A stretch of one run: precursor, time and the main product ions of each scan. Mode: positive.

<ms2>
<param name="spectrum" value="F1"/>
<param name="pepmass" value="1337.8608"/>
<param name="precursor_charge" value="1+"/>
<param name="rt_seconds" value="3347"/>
<mass>1319.9337 633.2272 972.8821 744.3833 706.4714 1192.1903 1280.1262 955.9514 1248.9774 1310.4113</mass>
<height>100 54 49 40 40 37 35 33 32 29</height>
</ms2>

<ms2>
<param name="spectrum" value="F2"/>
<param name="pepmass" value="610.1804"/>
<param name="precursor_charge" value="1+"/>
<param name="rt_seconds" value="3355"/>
<mass>355.0684 285.0085 221.0835 299.0606 149.0443 281.0501 239.0940 400.9833 415.0352 418.9938</mass>
<height>100 31 28 21 17 15 14 12 9 7</height>
</ms2>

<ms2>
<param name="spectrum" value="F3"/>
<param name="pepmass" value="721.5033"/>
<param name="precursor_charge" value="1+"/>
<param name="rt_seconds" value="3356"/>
<mass>184.0724 185.0762 186.0769 187.0794 124.9998 586.3710 148.1276 357.0129</mass>
<height>100 31 28 5 3 2 2 2</height>
</ms2>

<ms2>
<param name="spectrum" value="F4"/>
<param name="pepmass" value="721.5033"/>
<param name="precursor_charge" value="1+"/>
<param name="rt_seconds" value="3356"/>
<mass>184.0224 184.9854 663.4684 186.0764 704.5886 598.7318 553.6730 705.6443 659.7118 581.5936</mass>
<height>100 39 30 29 11 9 9 8 8 6</height>
</ms2>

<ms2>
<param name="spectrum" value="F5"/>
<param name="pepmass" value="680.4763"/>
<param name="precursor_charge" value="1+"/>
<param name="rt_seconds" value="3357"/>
<mass>662.5933 663.6155 539.5876 624.5253 635.7236 617.7361 535.6177 342.3828 341.3491 583.6668</mass>
<height>100 52 38 34 29 19 18 17 16 15</height>
</ms2>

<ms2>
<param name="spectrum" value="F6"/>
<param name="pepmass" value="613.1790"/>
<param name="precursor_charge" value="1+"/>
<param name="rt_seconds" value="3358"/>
<mass>358.0667 357.0664 356.0692 355.0688 149.0443 221.0836 287.0056 285.0088 286.0085 222.0835</mass>
<height>100 96 80 42 30 29 25 22 22 22</height>
</ms2>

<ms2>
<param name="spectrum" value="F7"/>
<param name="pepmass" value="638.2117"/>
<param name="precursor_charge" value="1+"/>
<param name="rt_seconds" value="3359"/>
<mass>519.1859 581.2933 619.6632 621.2940 620.5909 309.2126 429.0890 305.3613 355.0832 592.8608</mass>
<height>100 58 46 46 44 42 34 33 32 32</height>
</ms2>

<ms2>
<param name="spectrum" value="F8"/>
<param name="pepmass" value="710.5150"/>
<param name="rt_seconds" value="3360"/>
<mass>609.3942 553.3323 665.4567 292.2986 552.3287 608.3914 497.2701 496.2674 184.0719 551.3214</mass>
<height>100 59 56 55 36 32 13 12 6 5</height>
</ms2>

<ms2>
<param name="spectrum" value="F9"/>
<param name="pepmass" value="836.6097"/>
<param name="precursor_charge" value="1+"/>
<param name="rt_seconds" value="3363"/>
<mass>651.6122 184.0380 776.6177 777.5962 778.6512 652.5997 552.4921 524.5008</mass>
<height>100 92 12 4 4 4 2 2</height>
</ms2>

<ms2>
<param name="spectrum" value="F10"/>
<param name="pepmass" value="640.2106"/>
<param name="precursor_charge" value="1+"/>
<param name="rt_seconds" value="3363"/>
<mass>622.6989 621.7385 307.3725 356.1909 311.2809 373.2870 594.9642 327.3981 521.3646 357.1538</mass>
<height>100 84 72 62 60 45 45 45 43 38</height>
</ms2>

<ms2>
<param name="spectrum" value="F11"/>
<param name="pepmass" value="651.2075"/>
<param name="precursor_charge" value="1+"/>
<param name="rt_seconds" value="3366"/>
<mass>341.2545 633.6254 632.7217 367.3591 377.4313 184.0394 395.3289 185.1310 594.6349 605.6604</mass>
<height>100 60 41 18 15 15 14 14 13 13</height>
</ms2>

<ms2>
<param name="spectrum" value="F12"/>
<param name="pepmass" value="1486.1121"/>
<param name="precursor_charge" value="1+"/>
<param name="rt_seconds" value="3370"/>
<mass>750.8194 718.7107 737.6128 1427.2251 1453.9180 736.7384 751.7200 749.6722 735.8217 768.6810</mass>
<height>100 68 60 49 44 36 34 27 26 25</height>
</ms2>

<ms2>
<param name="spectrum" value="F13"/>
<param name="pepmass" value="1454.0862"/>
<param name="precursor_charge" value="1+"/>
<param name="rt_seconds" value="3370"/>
<mass>735.6000 719.6283 734.6553 720.6135 736.6066 718.6327 1395.0887 733.6938 749.7435 748.6642</mass>
<height>100 82 75 53 51 46 15 15 13 10</height>
</ms2>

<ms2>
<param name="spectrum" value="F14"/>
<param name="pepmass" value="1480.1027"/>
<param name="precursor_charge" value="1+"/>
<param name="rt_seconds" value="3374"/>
<mass>761.6650 719.6401 760.6166 762.7056 718.6104 720.6538 732.6006 748.6891 733.6990 746.6737</mass>
<height>100 92 84 74 62 55 51 49 27 25</height>
</ms2>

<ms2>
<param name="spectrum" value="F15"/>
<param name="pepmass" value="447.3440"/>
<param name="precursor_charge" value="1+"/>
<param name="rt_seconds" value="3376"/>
<mass>289.0743 141.0782 307.1897 99.0998 148.9694 431.1269 289.7000</mass>
<height>100 69 35 17 6 3 3</height>
</ms2>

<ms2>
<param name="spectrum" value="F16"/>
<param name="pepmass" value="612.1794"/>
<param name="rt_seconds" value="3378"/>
<mass>357.0659 355.0681 356.0688 221.0829 149.0441 299.0605 417.0327 285.0077 239.0935 301.0576</mass>
<height>100 60 38 25 14 13 12 11 10 10</height>
</ms2>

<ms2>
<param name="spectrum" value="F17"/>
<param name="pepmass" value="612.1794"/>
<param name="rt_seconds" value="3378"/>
<mass>357.0705 355.0648 356.0791 579.1793 221.0569 373.1668 281.0220 595.1768 283.0374 282.1218</mass>
<height>100 62 40 11 6 6 5 5 3 3</height>
</ms2>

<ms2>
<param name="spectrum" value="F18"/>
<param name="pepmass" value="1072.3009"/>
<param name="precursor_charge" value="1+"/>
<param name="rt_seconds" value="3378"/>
<mass>1038.4160 355.0739 429.1678 503.1947 281.0778 1037.6549 356.2141 430.1646 504.2307 371.1832</mass>
<height>100 49 36 24 23 21 20 19 18 13</height>
</ms2>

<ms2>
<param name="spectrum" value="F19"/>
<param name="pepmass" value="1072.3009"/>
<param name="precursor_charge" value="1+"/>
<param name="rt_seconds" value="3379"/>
<mass>1037.2496 355.1094 429.0806 503.1827 281.0790 445.2247 371.1558 341.0106 577.1630 1035.9572</mass>
<height>100 54 30 23 16 12 10 9 8 8</height>
</ms2>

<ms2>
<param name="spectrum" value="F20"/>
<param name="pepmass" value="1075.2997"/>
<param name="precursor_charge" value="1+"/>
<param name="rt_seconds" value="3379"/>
<mass>1040.2484 355.0786 1039.4615 356.1069 503.1589 357.0933 371.1866 281.0662 504.2039 358.0705</mass>
<height>100 23 21 16 16 14 13 13 12 11</height>
</ms2>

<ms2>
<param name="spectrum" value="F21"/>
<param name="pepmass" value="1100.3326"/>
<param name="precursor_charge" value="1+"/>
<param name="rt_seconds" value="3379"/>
<mass>355.0940 429.0589 1038.2380 503.2973 430.1300 356.0161 281.0001 504.0778 341.0261 445.2360</mass>
<height>100 87 66 58 52 47 38 25 23 19</height>
</ms2>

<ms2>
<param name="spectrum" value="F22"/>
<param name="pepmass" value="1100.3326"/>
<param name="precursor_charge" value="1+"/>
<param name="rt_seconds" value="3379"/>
<mass>355.1012 429.1290 1037.3618 503.1292 281.0177 341.0152 445.1970 371.1892 267.0929 577.2179</mass>
<height>100 60 33 32 28 27 21 19 16 11</height>
</ms2>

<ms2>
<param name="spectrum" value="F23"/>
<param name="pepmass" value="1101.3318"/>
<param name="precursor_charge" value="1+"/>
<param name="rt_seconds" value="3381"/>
<mass>355.0765 1040.1738 357.0492 430.1715 371.1699 356.1863 504.2144 503.3247 506.2749 358.1082</mass>
<height>100 97 94 86 49 48 46 43 32 32</height>
</ms2>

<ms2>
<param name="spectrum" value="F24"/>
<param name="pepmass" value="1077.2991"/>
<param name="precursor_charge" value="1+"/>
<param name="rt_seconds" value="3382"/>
<mass>1042.4098 1041.7307 357.1243 431.2010 355.0516 356.1360 358.0905 432.1439 506.2342 281.1026</mass>
<height>100 36 21 21 17 14 13 13 9 9</height>
</ms2>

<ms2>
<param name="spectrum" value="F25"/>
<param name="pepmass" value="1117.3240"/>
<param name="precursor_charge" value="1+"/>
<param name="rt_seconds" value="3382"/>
<mass>612.6237 630.7997 954.8560 792.9688 632.1205 1018.3024 955.7975 896.0338 1102.5143 794.0178</mass>
<height>100 69 46 29 22 18 16 13 13 12</height>
</ms2>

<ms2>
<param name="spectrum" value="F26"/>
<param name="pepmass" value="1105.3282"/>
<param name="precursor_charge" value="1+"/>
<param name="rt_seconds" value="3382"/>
<mass>1042.0935 357.1015 431.1557 356.1719 432.2043 355.0837 506.1500 358.1036 504.2766 503.2041</mass>
<height>100 90 81 59 47 47 45 37 37 36</height>
</ms2>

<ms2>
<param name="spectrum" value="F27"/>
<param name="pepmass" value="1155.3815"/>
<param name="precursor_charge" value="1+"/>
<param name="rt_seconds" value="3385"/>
<mass>1115.3945 1120.7673 647.9290 994.8539 1049.0692 741.6006 1057.6599 1038.4008 622.7197 1138.1265</mass>
<height>100 70 52 46 43 41 40 40 39 36</height>
</ms2>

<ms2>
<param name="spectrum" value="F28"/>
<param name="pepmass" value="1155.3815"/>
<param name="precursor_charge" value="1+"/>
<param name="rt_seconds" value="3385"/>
<mass>588.8506 1137.1482 1026.2072 589.8412 1124.3684 845.9720 614.5966 839.8683 652.1989 1094.9110</mass>
<height>100 64 44 39 36 35 29 27 27 25</height>
</ms2>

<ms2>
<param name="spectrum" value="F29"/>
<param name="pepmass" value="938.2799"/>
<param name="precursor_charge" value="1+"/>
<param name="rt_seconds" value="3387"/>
<mass>429.1146 903.3068 355.2495 889.2704 878.6971 371.0197 281.0361 503.3422 879.7800 796.7743</mass>
<height>100 70 55 45 27 24 14 13 13 12</height>
</ms2>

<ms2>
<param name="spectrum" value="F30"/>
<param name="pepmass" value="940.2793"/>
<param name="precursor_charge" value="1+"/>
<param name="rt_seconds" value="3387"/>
<mass>430.0290 891.0281 431.1267 905.3534 429.1820 922.8799 357.2504 447.3049 921.8759 355.0369</mass>
<height>100 92 90 89 87 86 57 47 42 40</height>
</ms2>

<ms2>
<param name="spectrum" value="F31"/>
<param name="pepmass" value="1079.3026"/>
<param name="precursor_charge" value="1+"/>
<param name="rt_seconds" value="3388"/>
<mass>1044.2966</mass>
<height>100</height>
</ms2>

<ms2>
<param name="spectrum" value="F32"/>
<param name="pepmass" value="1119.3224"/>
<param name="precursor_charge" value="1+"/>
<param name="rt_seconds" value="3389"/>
<mass>1102.0000 1103.3098 797.1738 815.5258 845.7455 451.4058 613.6002 632.9414 1088.5433 614.6102</mass>
<height>100 99 97 65 64 62 53 50 46 44</height>
</ms2>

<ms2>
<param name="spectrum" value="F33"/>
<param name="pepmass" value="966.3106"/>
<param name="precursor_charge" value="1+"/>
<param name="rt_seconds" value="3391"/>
<mass>429.1490 355.1125 889.3534 340.9991 281.1083 903.3196 445.1224 503.1493 888.7262 371.1862</mass>
<height>100 56 32 26 21 20 18 15 12 11</height>
</ms2>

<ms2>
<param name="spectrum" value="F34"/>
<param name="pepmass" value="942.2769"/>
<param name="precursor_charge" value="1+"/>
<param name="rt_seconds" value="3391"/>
<mass>431.1516 893.2515 907.2711 357.9877 430.1663 356.0761 924.1093 357.0184 624.5075 355.0200</mass>
<height>100 94 74 38 33 33 29 28 28 25</height>
</ms2>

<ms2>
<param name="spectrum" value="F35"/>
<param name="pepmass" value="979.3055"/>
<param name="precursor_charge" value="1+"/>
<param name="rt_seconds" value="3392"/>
<mass>961.5829 677.7540 943.8729 935.9484 398.3714 797.9792 632.6147 348.1535 851.5981 835.6461</mass>
<height>100 36 27 25 20 17 16 14 14 14</height>
</ms2>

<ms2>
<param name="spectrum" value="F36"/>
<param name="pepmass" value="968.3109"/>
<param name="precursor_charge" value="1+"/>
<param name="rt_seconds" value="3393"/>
<mass>429.1112 355.1538 431.1349 891.1729 430.1354 905.2605 357.0828 447.2857 356.1337 521.3148</mass>
<height>100 84 71 54 45 33 33 26 23 20</height>
</ms2>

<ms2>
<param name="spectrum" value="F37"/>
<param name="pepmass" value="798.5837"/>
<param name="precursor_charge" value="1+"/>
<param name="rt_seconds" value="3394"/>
<mass>657.6074 183.9878 755.5255 656.6293 738.5604 655.6194 739.5356 184.9895 675.6543 658.6095</mass>
<height>100 27 25 19 10 7 7 5 3 2</height>
</ms2>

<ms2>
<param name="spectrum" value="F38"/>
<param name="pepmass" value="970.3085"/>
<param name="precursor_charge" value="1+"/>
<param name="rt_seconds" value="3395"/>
<mass>431.1942 432.2526 357.1428 430.2420 893.2943 356.1476 429.2222 341.9692 355.0775 911.8092</mass>
<height>100 51 41 31 30 30 30 27 26 25</height>
</ms2>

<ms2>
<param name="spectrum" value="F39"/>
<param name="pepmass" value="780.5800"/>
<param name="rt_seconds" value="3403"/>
<mass>639.6278 393.3317 392.3355 394.3163 762.6450 391.3351 388.3391 390.3248 389.3300 721.5740</mass>
<height>100 19 18 10 9 9 8 8 7 6</height>
</ms2>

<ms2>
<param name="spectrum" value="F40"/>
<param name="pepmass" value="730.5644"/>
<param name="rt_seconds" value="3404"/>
<mass>184.0723 338.2755 340.2914 339.2831 589.5524 337.2720 341.2940 366.3063 367.3103 365.3025</mass>
<height>100 40 32 28 26 25 19 15 10 8</height>
</ms2>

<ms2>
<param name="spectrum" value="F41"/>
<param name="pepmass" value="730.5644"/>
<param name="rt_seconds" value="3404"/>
<mass>589.6458 392.3046 393.3012 391.3400 712.6416 394.3321 390.3101 365.3185 366.3215 339.2822</mass>
<height>100 37 34 27 21 21 18 15 10 9</height>
</ms2>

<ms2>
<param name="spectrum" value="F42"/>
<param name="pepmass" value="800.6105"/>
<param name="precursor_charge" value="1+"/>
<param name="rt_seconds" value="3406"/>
<mass>757.5787 184.0137 659.6503 658.6925 756.5802 657.6699 677.6298 414.2730 782.7123 507.3158</mass>
<height>100 96 51 23 20 16 9 7 5 4</height>
</ms2>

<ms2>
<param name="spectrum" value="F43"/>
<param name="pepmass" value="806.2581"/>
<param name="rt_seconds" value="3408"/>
<mass>757.2423 237.0360 756.4149 665.6350 183.9968 238.0203 239.0390 747.6215 390.3029</mass>
<height>100 13 10 7 7 5 4 2 2</height>
</ms2>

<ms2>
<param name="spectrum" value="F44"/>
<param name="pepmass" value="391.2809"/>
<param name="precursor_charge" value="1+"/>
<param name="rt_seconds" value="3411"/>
<mass>279.1166 148.9797 113.0802 294.3054 292.2682 166.9582 293.2782 261.1594 373.3215 260.2996</mass>
<height>100 92 30 23 23 20 19 18 11 3</height>
</ms2>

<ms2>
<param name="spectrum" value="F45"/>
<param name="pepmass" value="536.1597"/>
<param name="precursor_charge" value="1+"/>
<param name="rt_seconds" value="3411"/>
<mass>299.0604 281.0499 149.0442 415.0347 344.9748 359.0271 167.0546 221.0833 223.0625 341.0159</mass>
<height>100 71 51 43 21 16 12 11 10 8</height>
</ms2>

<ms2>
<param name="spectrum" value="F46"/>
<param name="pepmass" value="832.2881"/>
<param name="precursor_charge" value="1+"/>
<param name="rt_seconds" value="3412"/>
<mass>184.0724 649.5120 830.6456 146.9811 650.5159 627.5303 773.5024 341.3030 355.0676 237.0779</mass>
<height>100 52 50 30 11 8 6 5 5 4</height>
</ms2>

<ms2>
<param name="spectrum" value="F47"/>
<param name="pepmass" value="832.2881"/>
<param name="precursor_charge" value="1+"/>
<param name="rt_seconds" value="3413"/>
<mass>773.5703 649.5631 772.6221 647.5587 755.2202 183.9684 355.0597 774.6731 814.7335 813.6833</mass>
<height>100 17 15 8 8 6 6 4 4 4</height>
</ms2>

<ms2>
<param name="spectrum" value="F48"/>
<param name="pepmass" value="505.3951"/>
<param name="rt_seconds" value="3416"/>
<mass>149.0436 95.0851 109.1009 404.2047 123.1167 184.0739 100.1118 312.3572 417.0343 301.0550</mass>
<height>100 99 95 94 90 90 78 58 57 56</height>
</ms2>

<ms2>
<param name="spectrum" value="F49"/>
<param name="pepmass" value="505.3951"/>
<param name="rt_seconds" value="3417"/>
<mass>487.4389 460.3075 447.3252 488.3639 283.0974 445.4552 459.4135 417.2217 486.4608 281.0810</mass>
<height>100 28 24 18 14 14 13 12 12 9</height>
</ms2>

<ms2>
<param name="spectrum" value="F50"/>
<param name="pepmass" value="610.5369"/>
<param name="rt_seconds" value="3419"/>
<mass>355.0680 285.0083 221.0833 299.0603 149.0443 281.0495 239.0936 283.2614 400.9826 344.9760</mass>
<height>100 56 35 30 26 19 17 17 16 12</height>
</ms2>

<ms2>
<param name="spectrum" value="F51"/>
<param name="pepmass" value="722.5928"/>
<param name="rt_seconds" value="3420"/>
<mass>184.0724 185.0761 186.0768 598.5508</mass>
<height>100 25 11 7</height>
</ms2>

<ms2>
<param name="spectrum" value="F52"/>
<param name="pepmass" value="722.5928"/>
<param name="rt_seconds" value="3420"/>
<mass>184.0589 598.6531 185.0480 186.0112</mass>
<height>100 32 31 14</height>
</ms2>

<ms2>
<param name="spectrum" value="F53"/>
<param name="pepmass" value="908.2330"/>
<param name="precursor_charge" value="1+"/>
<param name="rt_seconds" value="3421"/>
<mass>355.0680 285.0081 359.0266 299.0603 341.0160 281.0497 223.0623 149.0441 225.0419 429.0856</mass>
<height>100 42 40 40 26 25 18 13 9 9</height>
</ms2>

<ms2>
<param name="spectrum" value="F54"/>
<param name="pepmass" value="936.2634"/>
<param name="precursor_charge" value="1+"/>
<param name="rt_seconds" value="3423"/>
<mass>445.1423 341.0741 371.0735 429.1613 876.7101 917.9175 355.1783 877.6466 266.9530 593.3503</mass>
<height>100 94 86 81 78 60 58 55 33 25</height>
</ms2>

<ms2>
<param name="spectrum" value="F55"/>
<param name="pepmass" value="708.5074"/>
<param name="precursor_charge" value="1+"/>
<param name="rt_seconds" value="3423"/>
<mass>495.2635 551.3254 439.2014 184.0724 607.3882 383.1382 185.0761</mass>
<height>100 40 21 10 7 2 2</height>
</ms2>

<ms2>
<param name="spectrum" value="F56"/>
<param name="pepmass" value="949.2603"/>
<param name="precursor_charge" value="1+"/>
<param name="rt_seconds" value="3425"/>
<mass>932.7455 931.6841 890.4275 866.6576 652.6540 699.8214 587.6707 807.7173 930.8420 574.6028</mass>
<height>100 86 80 74 59 53 53 48 48 46</height>
</ms2>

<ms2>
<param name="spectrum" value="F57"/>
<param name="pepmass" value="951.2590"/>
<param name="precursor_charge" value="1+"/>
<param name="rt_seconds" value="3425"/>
<mass>933.9617 697.7660 891.6639 641.5480 626.4706 932.8921 834.6219 618.4276 867.6332 275.1626</mass>
<height>100 55 55 50 40 36 29 27 25 25</height>
</ms2>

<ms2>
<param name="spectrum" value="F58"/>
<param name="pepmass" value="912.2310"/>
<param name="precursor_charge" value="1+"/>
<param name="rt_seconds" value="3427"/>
<mass>447.1070 373.0849 357.0175 371.0357 342.9692 448.1073 431.1469 372.1041 449.1773 446.1798</mass>
<height>100 98 74 60 59 58 57 56 54 51</height>
</ms2>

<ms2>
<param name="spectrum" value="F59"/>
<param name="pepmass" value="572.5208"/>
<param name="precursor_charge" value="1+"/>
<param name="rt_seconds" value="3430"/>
<mass>554.5373 537.6052 555.4595 299.3431 313.2205 509.5050 491.5025 527.4725 285.2834 540.6978</mass>
<height>100 98 93 75 42 29 14 13 13 12</height>
</ms2>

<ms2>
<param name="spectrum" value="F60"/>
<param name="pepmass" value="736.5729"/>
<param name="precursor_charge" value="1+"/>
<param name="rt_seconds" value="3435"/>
<mass>184.0723 185.0760 186.0766 124.9993</mass>
<height>100 24 11 6</height>
</ms2>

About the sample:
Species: Mus musculus
MS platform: LTQ Orbitrap Velos Pro
Time: 7 days
Material: lung
Method: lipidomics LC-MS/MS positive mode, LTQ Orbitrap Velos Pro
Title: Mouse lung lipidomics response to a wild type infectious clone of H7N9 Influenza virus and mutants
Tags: omics, lipidomics, H7N9
